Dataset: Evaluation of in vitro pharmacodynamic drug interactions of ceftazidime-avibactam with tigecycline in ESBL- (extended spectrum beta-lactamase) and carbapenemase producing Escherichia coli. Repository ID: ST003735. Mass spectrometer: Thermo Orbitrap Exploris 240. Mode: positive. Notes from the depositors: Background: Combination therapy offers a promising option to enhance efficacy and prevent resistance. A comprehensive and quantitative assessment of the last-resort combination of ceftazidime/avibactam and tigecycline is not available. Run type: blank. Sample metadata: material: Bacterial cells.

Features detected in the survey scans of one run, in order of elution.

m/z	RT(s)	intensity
266.1514	447	2.5e4
604.5248	447	1.9e4
424.2820	447	1.4e4
702.4117	447	1.3e4
122.9243	448	3.8e5
203.2228	449	1.4e4
547.3598	451	2.8e4
70.0650	452	3.5e5
206.8781	452	4.9e4
167.0814	452	1.6e4
882.5720	453	9.7e4
442.7956	453	5.9e4
489.3182	453	3.4e4
270.8548	453	3.2e4
800.6088	453	2.9e4
784.5849	453	2.6e4
207.9595	453	2.5e4
114.8937	453	2.4e4
219.9770	453	1.9e4
618.6609	453	1.7e4
543.8046	453	1.2e4
294.8431	454	3.5e5
546.7263	454	3.3e5
878.5750	454	2.7e5
462.7653	454	2.1e5
630.6877	454	1.8e5
714.6491	454	1.7e5
112.8955	454	1.7e5
210.8819	454	1.3e5
274.8730	454	9.3e4
60.3038	454	7.6e4
373.8840	454	7.5e4
282.8156	454	4.0e4
378.8045	454	3.5e4
836.5945	454	3.5e4
289.9226	454	3.4e4
276.8711	454	3.4e4
295.1051	454	3.4e4
60.5258	454	3.1e4
232.9012	454	2.9e4
